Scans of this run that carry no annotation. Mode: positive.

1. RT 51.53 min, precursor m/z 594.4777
104.1057 100
124.9981 4
184.0707 20
594.4772 32

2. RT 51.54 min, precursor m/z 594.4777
207.0889 46
233.2858 32
254.1690 31
267.2444 42
280.2113 29
309.3505 51
311.1857 78
324.2263 51
356.2322 64
454.3601 26
480.2688 40
496.3163 37
551.4686 60
576.8824 100

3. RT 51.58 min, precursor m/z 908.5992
328.9536 6
329.9456 8
389.0776 44
429.1073 13
622.5881 13
709.5548 7
725.4987 17
848.4990 22
849.5033 100
850.5558 23
852.6078 17
890.6305 8
891.3932 11
908.5868 16

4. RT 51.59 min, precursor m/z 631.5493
93.0687 22
94.0721 8
95.0844 33
96.0877 13
97.0999 14
107.0842 16
108.0875 7
109.0998 21
110.1033 9
121.0996 17
123.1152 9
163.1460 13
164.1492 8
631.5483 100

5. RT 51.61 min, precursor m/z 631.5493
164.1553 17
268.2920 19
272.2625 17
290.1620 27
339.3093 59
340.3774 99
341.3391 78
343.2678 17
345.2933 32
346.3413 100
347.3285 44
557.5191 31
575.5737 16
613.5943 15

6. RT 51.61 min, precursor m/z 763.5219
95.0845 2
124.9985 3
184.0705 100
185.0741 17
186.0751 3
577.5107 4
578.5144 28
665.4462 17

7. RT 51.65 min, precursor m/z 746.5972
184.0499 100
185.1390 3
497.5761 3
522.2060 3
547.2273 5
606.5002 3
623.7670 4
661.7596 2
687.4830 3
688.2378 3
689.4866 3
728.1826 8
729.7760 9
737.5801 4

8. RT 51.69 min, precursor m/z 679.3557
184.0768 86
291.1849 17
439.4257 11
468.5335 13
567.3373 11
582.4189 24
584.5256 16
605.4089 27
611.3674 10
619.5325 14
621.6784 28
623.4105 83
661.4934 100
662.6166 81

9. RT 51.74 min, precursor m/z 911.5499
282.9635 52
627.4558 3
629.5941 25
651.5697 100
669.6732 6

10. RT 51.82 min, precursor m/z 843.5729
185.9903 52
283.2494 43
562.2980 36
609.5018 44
661.5885 36
725.7537 56
739.5486 44
768.6083 61
783.6979 59
784.6241 100
797.7233 33
825.8345 97
826.7361 79
827.4009 33

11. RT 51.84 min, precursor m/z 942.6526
460.4972 20
612.6600 19
682.7245 22
690.8171 17
722.9886 21
757.6230 53
759.5706 18
761.3217 24
850.3885 20
865.4366 20
883.2074 26
912.4763 23
924.6257 100
925.7236 76

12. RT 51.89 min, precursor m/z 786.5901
184.0336 100
185.0811 2
185.9940 3
194.9534 5
522.4250 3
592.5086 5
601.5756 12
614.5491 5
645.6047 10
649.6606 2
727.6515 6
728.4928 2
743.5470 6
768.5931 8

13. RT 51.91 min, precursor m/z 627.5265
91.0531 14
95.0843 21
97.1000 8
105.0685 10
109.0997 12
119.0840 16
121.0995 7
123.1152 7
133.0993 12
203.1763 18
267.2641 8
341.3003 100
395.3094 8
627.5250 74

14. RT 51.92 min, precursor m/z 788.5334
184.0127 100
184.9242 22
186.0879 8
339.3022 8
496.2522 17
504.8249 15
506.1969 11
603.6708 97
615.6102 8
647.6985 15
690.5349 23
745.6417 19
751.8427 9
770.6891 34

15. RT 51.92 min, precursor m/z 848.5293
120.9646 19
124.0353 7
222.0107 100
341.3009 5
627.5255 6
649.5079 15

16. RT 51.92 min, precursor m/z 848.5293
221.9577 100
564.3067 3
627.6749 16
649.5649 77
747.5485 77

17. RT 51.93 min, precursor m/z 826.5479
120.9644 100
184.0704 84
194.9997 15
222.0103 28
339.2843 72
340.2877 69
361.2649 10
362.2698 10
367.3152 68
368.3186 72
459.2415 45
460.2450 41
487.2720 33
488.2754 38

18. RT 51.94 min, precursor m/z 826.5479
184.1172 12
339.2586 5
361.4249 6
362.3427 9
368.4331 14
459.3709 65
460.3134 100
487.3827 31
488.2947 46
489.1931 7
528.4355 4
768.6604 6
800.1868 6
808.6760 24

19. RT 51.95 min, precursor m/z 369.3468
95.0844 6
109.0998 8
135.1150 12
147.1148 15
149.1304 7
161.1303 16
175.1456 8
189.1611 5
215.1762 6
233.2232 5
243.2072 6
257.2227 5
259.2384 7
369.3465 100

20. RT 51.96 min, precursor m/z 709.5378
124.9980 3
184.0706 100
185.0741 36
186.0748 28
187.0783 3

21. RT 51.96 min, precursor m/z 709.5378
184.0139 100
185.0062 35
186.0188 31
187.0803 4
691.5703 3

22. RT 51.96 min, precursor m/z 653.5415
91.0530 47
93.0687 32
95.0843 69
97.1000 22
105.0685 37
107.0841 22
109.0997 43
117.0682 19
119.0839 43
123.1152 21
131.0837 29
133.0993 28
203.1761 20
653.5400 100

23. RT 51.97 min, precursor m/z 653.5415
171.0492 9
185.0640 7
201.1696 6
203.1984 9
213.1381 6
215.1665 6
241.1583 6
255.1903 6
267.2101 14
295.2123 17
313.3037 9
341.2822 100
367.3165 23
369.2966 25

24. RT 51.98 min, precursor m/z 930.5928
301.0060 69
301.9403 30
386.0778 30
588.7119 24
629.6006 34
631.0063 26
669.6265 65
670.5438 95
674.3917 30
745.5461 25
784.6436 42
898.5402 26
912.9868 100
913.7375 84

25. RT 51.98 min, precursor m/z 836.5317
184.0860 16
508.5196 7
618.3442 21
629.5665 8
651.6033 37
697.4731 9
739.8048 10
760.5054 5
776.3715 8
777.5179 13
817.6772 10
818.6707 100
819.3724 18
826.5220 9

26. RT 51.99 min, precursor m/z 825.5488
120.9645 75
184.0709 7
195.0003 10
222.0104 49
223.0137 4
339.2845 100
361.2660 13
367.3155 96
389.2974 12
441.2307 4
459.2419 74
487.2721 64
604.5293 5
626.5118 4

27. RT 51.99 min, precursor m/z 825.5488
221.9716 5
339.2989 6
361.3069 3
367.3272 6
389.3395 4
459.2664 94
487.2942 100
724.6360 3
807.6853 14

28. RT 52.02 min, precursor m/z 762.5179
183.9987 100
185.0588 9
186.0331 3
508.5071 4
577.5613 79
603.5670 9
621.5315 12
625.5505 5
703.5531 7
719.6431 4
744.5638 6

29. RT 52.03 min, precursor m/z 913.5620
184.0707 16
265.0044 5
283.0150 100
284.0185 29
285.0193 17
313.2488 2
341.3005 4
369.2729 3
629.5431 2
630.5441 5
631.5484 16
652.5278 2
653.5324 9
671.5439 2

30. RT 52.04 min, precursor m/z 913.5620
282.9983 62
284.0447 16
285.0473 7
369.3190 3
629.6189 5
630.6525 11
631.6122 18
651.5502 22
652.6044 59
653.5743 100
670.7079 4
671.7482 6
895.6461 2

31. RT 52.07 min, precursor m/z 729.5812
184.0349 54
545.5047 12
546.5118 8
669.5026 100
670.4958 66
671.3457 2
711.5964 10

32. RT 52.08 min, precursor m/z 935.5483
203.0493 3
265.0045 4
283.0147 100
443.2463 2
653.5399 15
675.5226 18
693.5333 3

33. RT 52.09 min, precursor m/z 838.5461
579.2339 8
652.6794 7
653.6124 10
683.8091 6
723.5262 10
729.6143 7
737.6978 9
779.7285 15
782.6732 9
788.8314 7
795.5270 9
813.5680 16
820.7825 100
821.6924 12

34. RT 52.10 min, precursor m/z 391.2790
149.0638 100
167.1474 23
231.1729 10
255.3158 15
279.2018 41
335.3119 7
336.3040 4
363.2253 15
374.2096 2
375.1427 10
376.2686 10
383.3024 20

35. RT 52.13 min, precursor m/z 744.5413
184.0141 100
264.2200 4
404.2655 3
405.2214 3
421.4142 5
432.3378 4
461.3171 4
577.4882 4
631.4562 4
684.5695 4
685.5332 4
701.4974 4
725.9447 8
726.7863 4

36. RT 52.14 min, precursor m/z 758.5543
184.0082 100
184.9618 15
186.0504 5

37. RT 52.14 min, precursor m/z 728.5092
146.9797 100
184.0706 30
413.2013 2
441.2318 3
523.4645 47
545.4458 86
668.4777 2
669.4372 69
728.5090 42

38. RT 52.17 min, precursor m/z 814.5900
184.0478 100
305.0291 26
457.1541 28
596.2325 26
629.7311 72
642.2452 16
705.9037 26
716.7568 74
729.5505 17
755.6305 21
769.7271 25
771.6505 19
780.8363 17
783.4806 29

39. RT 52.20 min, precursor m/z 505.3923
249.2719 60
353.2426 28
446.1566 45
449.1769 90
454.2243 21
487.3816 100

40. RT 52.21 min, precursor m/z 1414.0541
706.5892 81
707.5787 100
708.5691 25
720.5996 11
721.5756 15
722.5414 4
889.6409 4
890.6372 7
891.7106 3
1354.0022 4

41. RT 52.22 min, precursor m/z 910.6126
184.0840 7
283.0032 82
628.6818 7
629.6202 28
649.8271 24
650.6250 81
651.6794 100
653.6595 9
669.4888 10
728.7998 7
850.7280 16
851.6842 17
892.7771 20
893.5847 7

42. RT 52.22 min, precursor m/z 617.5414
93.0687 19
95.0844 100
97.1000 22
107.0843 17
109.0998 59
111.1153 9
119.0841 6
121.0996 29
123.1152 26
135.1150 20
137.1307 11
147.1149 7
149.1302 8
617.5430 7

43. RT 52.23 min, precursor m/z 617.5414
191.2111 4
239.2378 4
259.2038 5
265.2776 5
267.2947 8
277.3128 15
279.2666 6
287.2615 4
327.3371 6
333.3309 14
543.6163 9
558.4832 5
599.4871 6
617.5406 100

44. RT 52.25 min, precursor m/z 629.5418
93.0687 38
95.0843 77
97.0999 28
105.0685 13
107.0841 28
109.0997 48
119.0839 11
121.0995 43
123.1152 29
135.1148 28
149.1303 11
267.2639 11
341.3004 92
629.5411 100

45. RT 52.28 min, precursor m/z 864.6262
476.3825 25
539.1362 16
540.5485 64
541.5063 19
665.5365 22
679.0222 11
681.9132 11
763.5760 25
805.5819 100
806.5070 17
808.4899 20
820.8636 17
831.0128 14
846.7094 71

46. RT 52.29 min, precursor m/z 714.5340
184.0091 100
443.4111 3
444.3738 4
474.3701 2
573.5612 27
653.5884 2
654.5502 7
655.5278 10
714.5247 8

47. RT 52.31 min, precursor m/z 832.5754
184.0159 100
222.0356 12
450.2530 3
478.4335 4
528.5042 3
647.6338 3
649.5837 10
731.6688 13
745.6106 60
772.2190 8
773.6823 26
814.8127 10
815.9351 3
832.5797 19

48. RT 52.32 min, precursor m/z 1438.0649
706.5932 95
707.5645 5
720.5712 13
730.5660 3
731.7834 6
732.5956 100
733.6850 4
746.6673 14
889.6494 6
915.7410 5
916.7927 2
1379.1055 6

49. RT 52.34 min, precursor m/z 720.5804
184.0111 100
185.0230 10
186.0163 6
477.4537 2
491.3570 3
535.5735 4
596.7775 2
662.6481 2
677.4567 6
694.8689 3
699.0405 2
702.5382 9

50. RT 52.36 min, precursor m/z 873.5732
269.2266 5
283.0946 13
531.6793 4
589.4547 6
591.7208 15
613.6603 100
688.8397 9
786.5815 5
787.6895 4
813.7017 4
814.8590 5
815.6517 6
855.7639 5
856.3763 5

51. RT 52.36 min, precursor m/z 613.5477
91.0530 38
95.0846 28
119.0842 35
121.0992 24
131.0835 26
133.0992 32
147.1144 24
203.1764 28
255.2282 95
256.2318 64
283.2589 100
284.2622 77
501.2390 27
613.5553 74

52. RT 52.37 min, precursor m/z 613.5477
171.0075 11
203.1063 28
255.2704 21
256.2034 11
269.1544 100
271.2205 12
283.2880 17
284.2491 20
287.1771 22
309.2720 26
327.3870 14
381.3986 15
557.4310 17
613.5428 58

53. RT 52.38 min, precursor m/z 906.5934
522.5701 17
646.5193 19
688.8407 16
696.4684 16
714.5649 16
723.7275 14
744.5483 59
784.1106 27
830.7694 19
846.7777 57
847.7844 100
848.7458 85
888.8645 62
889.7640 19

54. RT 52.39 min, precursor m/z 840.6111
184.0802 43
568.4217 15
633.6421 15
654.6537 44
655.6687 91
657.6340 73
728.7861 16
740.7312 16
755.6689 100
781.3397 69
782.6918 15
794.0616 20
822.7549 92
823.8325 16

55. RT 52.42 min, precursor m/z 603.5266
135.0891 9
149.1369 13
245.2306 15
247.2308 15
263.2692 43
265.1745 100
267.2813 24
313.3437 18
319.1784 60
321.3645 27
339.3868 34
341.2908 71
529.5227 20
547.5738 14

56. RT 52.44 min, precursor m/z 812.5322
95.0843 3
104.1053 3
109.0997 2
120.9640 2
184.0705 100
185.0743 4
203.1768 3
207.9951 16
269.2225 2
341.3004 18
354.3001 2
605.5424 4
627.5244 15
714.4514 3

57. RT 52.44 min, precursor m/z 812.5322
184.0523 7
208.0513 3
613.7609 2
627.5685 100
628.5481 4
714.7314 13
725.4363 5
753.5902 8
794.6798 15

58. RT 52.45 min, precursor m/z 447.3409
141.1739 46
217.2502 9
265.0674 12
279.2923 12
289.2456 100
296.2480 16
307.2236 29
354.2693 12
389.3998 9
399.2144 8
429.0813 18
429.7057 13
430.6501 22
432.0200 12

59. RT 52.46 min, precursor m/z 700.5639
146.9797 3
184.0705 16
252.2649 12
256.2589 3
264.2646 100
282.2745 15

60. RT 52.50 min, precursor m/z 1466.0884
732.6549 94
733.5964 100
734.5631 20
746.6010 13
747.6024 15
748.6155 3
915.6099 4
916.6021 9
1406.0817 4
1407.1312 2

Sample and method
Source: Homo sapiens
Mass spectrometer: LTQ Orbitrap Velos
Method: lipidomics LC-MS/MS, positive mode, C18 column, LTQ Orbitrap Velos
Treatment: pandemic H1N1 influenza virus (Cal04)
Extract: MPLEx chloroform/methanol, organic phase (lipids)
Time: 0 h
Strain: Calu-3
Material: cultured lung cells, lipid extract
Study: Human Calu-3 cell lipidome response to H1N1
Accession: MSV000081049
